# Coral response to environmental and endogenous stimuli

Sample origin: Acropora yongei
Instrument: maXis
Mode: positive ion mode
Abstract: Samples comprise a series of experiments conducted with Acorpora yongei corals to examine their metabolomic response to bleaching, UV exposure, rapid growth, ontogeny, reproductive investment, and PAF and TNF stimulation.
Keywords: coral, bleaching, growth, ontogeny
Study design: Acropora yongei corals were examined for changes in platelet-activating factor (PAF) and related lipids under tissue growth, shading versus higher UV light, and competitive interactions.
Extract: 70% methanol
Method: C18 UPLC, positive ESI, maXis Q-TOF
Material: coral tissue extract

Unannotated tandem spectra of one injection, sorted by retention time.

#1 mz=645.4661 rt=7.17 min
104.108 60
132.104 37
133.110 17
178.109 10
186.137 9
203.102 10
240.188 9
251.799 9
252.139 11
298.962 14
330.224 9
343.888 10
371.860 10
376.881 10
461.373 10
465.293 10
482.789 10
492.797 9
524.855 10
544.773 11
584.332 9
645.459 100

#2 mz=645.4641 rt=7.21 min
104.107 30
132.106 25
140.136 17
181.102 15
285.007 13
304.889 12
315.004 10
320.909 12
322.841 15
362.111 13
368.876 16
368.914 12
374.008 18
397.893 12
467.359 17
471.788 17
472.299 16
472.376 11
475.991 18
506.843 13
581.775 12
645.456 100

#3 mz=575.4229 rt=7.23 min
135.003 68
137.100 62
195.068 68
203.138 56
250.171 52
273.260 46
297.134 47
304.916 60
310.912 68
364.853 56
385.166 39
389.303 41
393.325 52
393.376 65
396.826 100
398.353 41
408.828 40
414.826 54
418.840 75
420.953 57
442.847 53
488.282 47

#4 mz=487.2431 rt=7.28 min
204.961 9
209.116 11
219.059 8
249.096 9
258.890 9
262.057 8
266.119 8
276.892 9
312.913 9
351.197 8
362.831 8
367.193 100
368.193 44
371.195 8
385.135 10
385.194 10
390.929 9
417.217 8
419.182 8
471.318 9
485.249 9
485.450 10

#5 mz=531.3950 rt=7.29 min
123.042 72
133.967 49
158.959 70
224.912 59
249.162 70
262.115 58
295.897 56
352.959 63
362.876 70
367.194 69
368.207 100
384.815 83
390.870 62
410.855 51
419.207 65
425.276 49
434.838 52
436.845 62
443.149 59
454.091 63
462.874 72
483.204 69

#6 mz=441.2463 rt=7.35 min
140.962 75
145.020 87
157.048 68
158.977 63
181.091 97
230.906 61
238.965 73
252.921 65
271.136 52
281.176 52
296.898 63
313.216 58
315.913 86
320.197 82
323.181 70
325.256 100
341.233 55
352.874 61
354.873 80
362.858 55
365.106 90
371.173 55

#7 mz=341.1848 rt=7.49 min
105.004 100
110.976 57
133.032 29
133.105 30
151.007 73
153.025 44
155.049 35
157.106 29
165.024 49
166.035 32
179.034 31
197.049 30
205.053 87
214.920 30
223.067 56
229.912 37
236.896 35
251.102 29
255.876 30
279.900 30
285.155 41
296.168 30

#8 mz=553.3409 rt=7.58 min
121.066 50
121.101 71
125.096 45
131.088 47
133.102 59
145.070 45
157.105 45
169.101 50
170.105 50
171.085 49
181.105 49
183.122 45
197.132 51
207.115 60
211.148 93
225.168 53
233.131 65
235.147 54
237.167 100
275.148 50
287.175 56
499.300 48

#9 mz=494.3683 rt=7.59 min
97.107 12
98.985 12
125.135 11
155.010 16
198.058 15
220.937 12
274.143 11
297.142 13
315.888 14
322.348 100
323.345 40
324.355 12
335.114 11
340.354 47
341.366 23
376.879 12
386.109 11
409.289 15
410.800 10
421.354 11
430.976 14
476.360 12

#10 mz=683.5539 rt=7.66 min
134.995 14
227.223 22
294.944 14
345.200 17
353.268 100
353.870 15
354.274 21
354.862 12
355.213 25
355.294 16
387.186 12
409.861 15
430.254 16
446.853 17
466.806 16
467.124 15
471.799 12
484.803 13
558.790 14
593.292 13
622.351 14
626.125 12

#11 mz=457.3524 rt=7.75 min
123.044 14
166.012 19
180.003 12
180.992 15
196.988 12
199.066 13
227.031 13
263.128 12
294.936 14
306.365 19
313.201 15
314.206 16
322.866 14
324.248 12
326.837 19
331.222 24
332.215 13
354.873 13
382.866 12
387.252 13
391.150 13
457.348 100

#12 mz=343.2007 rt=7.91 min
105.064 62
110.974 62
112.995 66
121.100 59
133.095 54
142.992 62
148.014 54
153.021 61
171.032 100
175.040 72
181.011 55
189.031 60
190.025 61
195.065 61
211.071 63
217.192 65
223.066 100
229.078 57
230.108 57
241.141 65
245.085 96
298.301 69

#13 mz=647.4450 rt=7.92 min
121.063 6
135.006 6
175.115 6
197.097 6
211.155 6
241.160 6
324.172 7
340.901 8
341.180 6
343.192 100
344.197 23
345.162 6
347.213 6
351.211 6
359.668 6
361.206 29
372.907 8
477.824 6
496.048 6
535.333 6
572.332 6
582.489 6

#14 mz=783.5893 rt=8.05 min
385.268 12
386.273 5
403.281 100
404.288 23

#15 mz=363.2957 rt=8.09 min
95.089 24
108.089 15
109.102 21
111.081 29
119.089 35
123.084 100
123.118 15
124.124 15
133.104 19
135.086 25
137.137 15
147.118 18
149.136 26
162.104 16
179.142 85
182.092 16
279.192 16
284.890 15
289.204 21
307.227 19
345.289 15
363.291 34

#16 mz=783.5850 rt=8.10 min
135.011 10
188.032 9
235.130 13
288.935 11
379.913 12
385.264 8
399.214 10
403.281 100
404.283 44
405.273 9
405.365 9
406.749 9
440.879 9
460.827 8
532.838 8
560.810 11
583.776 9
608.743 8
620.273 10
661.401 11
668.752 8
669.803 8

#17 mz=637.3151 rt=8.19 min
135.005 6
147.121 8
158.967 6
159.119 7
226.956 5
247.092 6
299.012 5
313.123 6
337.021 6
351.225 6
393.088 17
444.808 5
446.787 5
449.163 6
470.107 5
525.183 28
526.188 16
550.337 5
581.241 100
582.244 37
583.229 9
637.312 26

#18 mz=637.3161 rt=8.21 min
147.118 13
219.049 23
250.193 14
281.178 13
285.150 14
307.249 16
310.207 13
330.881 15
337.265 13
347.907 13
377.177 14
393.085 20
451.212 13
469.120 13
494.831 13
525.176 32
526.185 21
554.276 14
581.242 100
582.235 50
634.342 19
637.312 30

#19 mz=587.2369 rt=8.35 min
135.006 4
147.052 5
199.086 5
226.950 4
243.944 5
334.902 4
361.275 4
431.182 4
455.148 5
481.201 5
482.217 6
500.212 6
511.202 6
512.219 4
524.873 5
525.201 4
527.206 5
528.196 7
543.230 15
543.262 8
544.257 6
587.229 100

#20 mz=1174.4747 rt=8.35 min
382.971 10
429.456 5
567.326 12
586.287 14
587.156 11
587.229 100
587.352 8
588.220 60
589.225 42
591.623 10
597.053 8
597.846 8
790.820 10
941.968 6
942.041 5
966.583 8
1028.241 10
1060.397 12
1061.667 11
1063.010 11
1090.680 13
1120.451 10

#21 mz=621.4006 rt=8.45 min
134.997 29
230.931 28
262.929 26
263.145 43
284.907 29
304.192 32
311.293 28
347.894 36
400.289 30
419.841 23
457.271 32
460.836 25
489.227 35
515.348 30
516.333 36
563.343 100
564.351 56
565.363 28
587.422 24
601.186 31
603.373 27
612.772 24

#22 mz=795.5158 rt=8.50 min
119.083 9
134.072 10
155.067 9
173.138 10
175.147 9
184.073 100
219.098 10
243.180 11
251.178 9
267.209 8
285.225 16
310.928 10
331.225 13
332.231 14
359.221 8
360.266 10
382.306 9
408.303 9
409.233 11
434.782 11
442.941 9
781.546 18

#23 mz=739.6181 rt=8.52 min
381.296 100
382.304 28
383.295 11
398.905 4

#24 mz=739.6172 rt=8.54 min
158.975 11
182.049 9
184.080 12
201.006 9
226.951 16
294.929 10
325.126 9
334.888 10
351.186 8
381.299 100
381.341 8
382.297 23
385.233 8
386.242 9
417.185 8
447.909 10
464.838 9
468.940 12
530.813 10
555.261 13
564.741 9
690.301 8

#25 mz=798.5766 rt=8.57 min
104.108 9
125.001 9
129.992 9
135.006 11
184.074 100
234.888 9
239.183 10
268.224 10
331.222 9
334.254 9
369.912 9
388.870 10
424.903 8
482.347 10
524.950 9
529.099 11
635.460 8
738.475 9
753.471 8
780.552 8
794.551 10
795.525 8

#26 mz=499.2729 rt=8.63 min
105.071 23
145.053 22
158.961 57
161.129 33
169.098 23
183.065 23
211.066 21
219.054 43
226.950 59
315.162 58
333.190 23
333.244 31
341.083 22
341.178 100
342.187 31
348.146 65
348.650 42
357.172 25
359.258 30
361.161 70
418.244 46
499.271 30

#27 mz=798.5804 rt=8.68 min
117.065 15
135.001 18
184.074 100
185.096 16
225.154 15
265.178 14
267.120 16
270.978 14
321.269 17
351.252 15
359.242 21
374.928 14
378.927 19
408.901 13
440.016 19
466.851 16
466.882 16
481.892 15
502.820 17
573.848 18
691.775 15
795.561 14

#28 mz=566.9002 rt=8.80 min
55.924 61
158.970 49
159.967 43
195.107 62
207.106 44
209.986 39
221.162 37
223.155 47
226.954 100
254.103 38
263.154 50
294.895 51
294.941 41
301.202 54
311.149 38
346.890 41
362.938 74
402.892 44
405.232 39
521.210 42
523.265 38
565.309 56

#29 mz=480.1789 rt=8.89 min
170.990 8
175.060 6
176.171 6
201.068 5
202.863 6
218.109 6
218.889 34
220.888 28
228.885 11
243.097 6
261.147 6
301.121 5
301.193 33
303.198 13
312.999 5
367.053 6
383.086 6
439.143 100
439.228 8
440.144 29
441.139 29
442.151 19

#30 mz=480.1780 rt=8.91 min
160.994 5
184.902 6
194.891 10
203.080 5
217.098 5
218.100 5
218.887 34
220.889 6
228.884 22
230.884 9
231.878 4
260.152 7
261.149 6
301.196 26
302.200 8
303.199 18
304.207 7
439.146 100
440.147 25
441.143 32
442.144 12
443.271 5

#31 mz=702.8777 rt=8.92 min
158.960 16
193.092 13
226.954 100
289.212 11
293.189 16
362.924 32
365.319 17
375.222 11
381.917 18
445.902 12
454.873 16
456.794 12
500.844 11
508.808 11
510.308 15
520.806 11
527.800 13
548.804 11
566.834 13
585.791 17
700.466 15
700.540 13

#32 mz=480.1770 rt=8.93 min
135.043 8
151.024 8
166.888 11
194.072 8
211.074 11
218.889 33
219.892 8
228.883 14
230.936 8
268.939 8
275.165 8
301.193 19
302.199 8
303.190 19
310.987 9
322.868 9
343.226 8
371.265 8
439.140 100
440.141 19
441.139 39
442.143 10

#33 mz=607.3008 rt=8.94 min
93.070 15
158.959 16
158.979 20
200.953 100
236.920 18
249.175 17
265.959 16
270.976 17
279.157 15
320.877 21
347.180 16
404.915 16
415.849 21
458.287 15
459.216 21
514.335 18
537.232 15
547.257 28
548.255 20
575.294 21
605.390 24
605.408 46

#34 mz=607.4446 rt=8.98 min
107.087 38
121.104 31
135.119 34
159.117 58
161.134 46
173.129 39
183.116 33
191.175 34
198.135 34
200.954 64
229.196 35
237.156 34
239.177 30
255.167 42
257.186 35
259.201 44
331.227 100
333.239 48
335.269 33
337.216 31
480.335 29
607.445 48

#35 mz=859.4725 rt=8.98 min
117.070 11
184.082 9
226.954 11
299.073 10
380.949 8
398.872 9
404.900 11
430.923 9
465.268 10
485.329 9
515.253 8
621.815 9
637.540 9
654.867 10
789.770 9
791.473 100
792.475 72
793.353 9
793.481 29
795.474 11
803.504 8
813.455 8

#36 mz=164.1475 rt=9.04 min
107.071 14
120.079 15
122.088 12
124.082 13
130.071 18
133.082 7
133.958 14
134.096 69
135.105 100
136.106 14
146.093 8
148.111 17
149.114 15
149.122 5
149.129 15
151.872 7
154.842 8

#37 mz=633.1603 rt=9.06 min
120.984 11
135.002 9
143.088 10
204.110 9
226.952 100
230.928 9
244.965 12
249.157 9
271.989 9
294.872 10
294.936 9
355.252 11
362.923 9
374.263 11
383.201 10
409.857 8
417.279 12
453.330 13
481.155 8
491.456 8
598.791 8
630.878 9

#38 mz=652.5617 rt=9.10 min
95.086 82
107.082 82
109.104 70
124.086 69
139.114 72
144.108 64
163.162 67
189.163 62
207.174 100
208.183 72
226.956 64
229.961 77
267.282 83
290.212 90
309.208 75
338.979 68
364.741 99
397.228 73
437.179 65
449.245 100
519.349 64
582.236 78

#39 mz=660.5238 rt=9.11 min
119.098 6
161.128 6
184.071 7
243.947 6
245.223 7
262.253 39
263.253 12
274.997 7
334.309 7
336.931 7
499.545 6
500.482 89
501.481 34
502.491 8
518.493 100
518.570 6
519.498 35
519.557 7
521.490 12
598.444 11
603.462 11
604.469 16

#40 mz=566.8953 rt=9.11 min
158.964 15
167.083 12
189.133 15
205.152 14
209.133 13
221.097 10
226.821 11
226.952 100
233.238 12
244.159 8
247.905 9
261.169 10
294.937 9
366.149 12
425.322 8
430.332 10
489.900 12
527.481 9
563.372 8
564.411 10
564.482 12
565.315 9

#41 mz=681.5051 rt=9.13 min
145.049 14
164.010 30
200.949 16
207.176 14
208.180 14
270.993 14
339.216 14
396.288 14
501.519 14
501.822 20
518.483 17
522.451 18
523.454 19
540.477 100
541.481 41
558.500 15
620.422 18
638.451 81
639.455 32
678.557 41
679.571 39
681.500 35

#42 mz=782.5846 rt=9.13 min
158.968 8
184.074 100
185.080 8
195.119 5
219.960 7
226.955 8
233.111 6
284.108 5
360.324 8
378.910 5
446.912 5
484.362 5
496.832 6
503.191 12
508.868 5
514.920 5
534.853 8
636.828 5
704.490 6
761.697 5
764.559 18
765.552 13

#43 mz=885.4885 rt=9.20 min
151.078 10
226.953 29
239.162 8
352.904 8
502.879 9
551.231 10
566.915 11
582.275 8
583.279 26
584.280 9
585.326 11
586.321 11
588.801 12
610.895 9
661.709 10
726.487 9
816.578 19
817.488 100
818.480 57
822.170 8
839.430 16
839.494 9

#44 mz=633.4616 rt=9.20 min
110.109 20
121.070 19
129.059 21
145.106 20
159.116 31
161.130 31
165.126 20
171.110 24
177.128 19
187.118 22
201.166 21
214.075 24
226.952 100
237.160 21
258.238 21
267.210 36
331.222 30
343.239 24
359.250 21
361.264 24
379.273 20
569.301 20

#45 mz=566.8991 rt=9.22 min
135.006 18
158.966 40
159.968 13
226.951 100
227.941 14
228.961 11
230.016 11
232.925 12
300.883 16
301.149 11
342.934 11
360.879 11
372.168 15
379.320 11
382.263 13
393.291 15
507.373 13
507.835 11
540.857 19
564.388 11
565.362 14
565.395 11

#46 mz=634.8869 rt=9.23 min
121.096 15
158.962 14
185.120 11
193.098 16
199.145 11
203.173 12
226.952 100
227.948 11
267.209 19
277.144 19
280.173 15
312.150 12
362.927 14
431.072 13
457.360 21
458.317 16
475.363 14
495.292 12
498.905 11
550.835 14
561.781 11
574.804 11

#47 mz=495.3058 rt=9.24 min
141.990 9
158.965 16
160.152 5
204.051 8
220.943 10
224.851 10
226.958 9
253.207 3
338.863 10
357.150 5
381.296 7
430.131 4
457.284 6
463.287 10
488.993 4
493.223 7
493.333 10
495.301 100

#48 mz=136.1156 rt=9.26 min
93.068 12
94.069 31
95.068 12
103.055 7
104.051 17
104.920 17
106.066 48
107.071 18
108.064 10
118.066 12
120.081 67
120.914 8
121.089 100
122.089 16
122.121 12
123.893 8
133.084 9
134.097 48

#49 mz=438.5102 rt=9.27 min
135.001 68
168.927 57
193.089 100
214.248 67
219.127 55
242.271 70
268.739 25
279.118 45
322.862 65
348.989 44
357.141 67
363.863 32
401.024 26
435.819 29

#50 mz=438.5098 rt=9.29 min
107.960 82
177.088 73
185.014 95
186.218 71
189.160 71
200.946 58
214.243 45
215.252 81
222.908 79
226.951 74
242.283 100
266.284 55
281.239 50
301.199 71
367.218 65
371.149 55
371.176 60
380.288 66
397.853 66
434.241 68
435.806 45
436.213 58

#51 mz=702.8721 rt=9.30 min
158.967 12
165.056 14
203.019 10
226.951 100
227.946 8
228.962 10
232.900 11
240.916 8
294.003 15
294.939 22
309.231 13
362.926 28
379.915 9
413.251 8
430.888 13
431.934 13
438.488 9
451.267 10
454.167 9
499.797 10
549.311 13
641.486 16

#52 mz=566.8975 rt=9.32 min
90.978 16
104.112 22
119.087 15
135.006 12
157.101 13
158.963 60
159.125 15
178.075 17
206.116 17
209.136 18
211.132 14
218.921 14
226.950 100
249.169 19
250.128 13
258.145 13
265.198 18
272.928 13
299.065 15
316.886 19
367.173 13
381.239 14

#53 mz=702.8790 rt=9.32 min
158.957 9
226.951 100
253.244 12
270.975 12
294.934 46
301.165 10
301.275 9
323.152 11
347.878 12
362.929 32
388.207 12
421.317 13
430.915 22
437.898 11
438.490 12
474.815 12
490.854 10
492.876 10
552.824 10
644.269 14
683.805 13
701.361 11

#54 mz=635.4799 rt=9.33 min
111.118 20
121.100 15
135.087 22
141.085 17
147.122 33
158.963 19
159.111 15
161.130 18
175.113 20
185.125 16
200.185 18
201.165 27
209.150 15
225.142 17
226.949 100
227.953 30
265.185 16
333.236 60
391.957 18
419.282 16
438.502 15
635.484 21

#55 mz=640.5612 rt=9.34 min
108.089 19
111.114 22
125.139 30
145.106 23
164.142 20
178.170 19
195.176 21
204.138 19
216.935 21
226.937 18
226.966 31
268.269 23
285.272 23
297.203 100
302.178 23
336.940 20
417.262 28
480.809 23
519.515 20
545.404 21
572.833 20
638.543 28

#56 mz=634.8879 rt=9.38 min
121.099 16
203.142 17
226.952 100
227.956 24
228.957 18
247.918 15
259.205 15
271.173 15
272.929 17
294.944 16
304.974 16
333.226 16
333.252 15
359.157 17
363.280 15
371.826 14
377.226 15
438.500 18
466.880 16
479.351 15
480.903 19
530.819 21

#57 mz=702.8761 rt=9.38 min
135.002 13
158.964 16
163.142 16
200.947 12
226.952 100
256.132 15
271.973 12
281.171 12
292.914 12
294.940 31
308.952 12
319.219 17
342.938 13
362.926 43
363.919 14
364.936 12
430.906 22
430.940 15
431.324 14
462.812 12
556.098 14
560.028 13

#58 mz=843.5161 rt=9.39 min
158.972 12
159.975 13
184.071 15
184.896 13
193.970 12
252.141 13
288.956 13
294.944 12
369.378 12
430.917 11
437.884 12
457.859 15
472.906 12
515.285 11
544.836 13
567.907 13
608.886 13
660.815 13
662.760 13
781.504 13
816.606 13
843.507 100

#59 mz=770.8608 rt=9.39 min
158.967 22
184.073 58
185.080 13
216.915 12
226.953 100
294.927 11
335.122 12
362.925 29
378.925 11
411.200 10
412.137 11
413.261 15
430.922 17
431.060 14
431.920 13
435.181 14
456.837 11
498.936 16
564.341 11
595.272 11
644.525 16
704.424 12

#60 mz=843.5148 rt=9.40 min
135.002 17
158.965 15
218.910 15
226.952 14
228.958 13
242.911 12
294.933 25
362.926 23
364.921 12
369.199 15
430.914 14
515.267 12
547.944 17
584.792 12
663.002 13
663.514 15
713.752 19
754.858 15
782.517 12
840.558 14
841.554 23
843.503 100

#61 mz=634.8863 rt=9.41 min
148.129 13
149.138 12
158.970 10
200.953 10
226.954 100
227.951 16
276.942 13
279.195 8
294.951 8
322.871 10
343.207 9
345.238 9
351.143 10
362.927 11
368.878 12
430.924 8
438.322 9
485.322 8
497.263 9
598.929 10
599.923 9
632.462 8

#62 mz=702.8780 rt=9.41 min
158.964 22
200.956 26
226.951 100
242.917 14
263.139 14
265.135 14
286.970 15
293.142 12
294.050 12
294.941 13
362.930 35
430.910 14
439.497 14
446.320 13
451.883 13
465.209 12
514.893 17
556.070 12
606.306 14
676.817 12
700.769 12
700.869 12

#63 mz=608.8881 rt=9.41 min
134.033 10
200.953 100
201.947 11
226.955 16
227.974 11
242.046 8
249.107 8
265.968 11
267.118 11
270.967 11
272.913 9
276.277 14
311.009 8
336.921 23
371.209 9
372.153 10
377.339 10
378.918 11
434.198 9
437.222 12
457.310 8
520.812 9
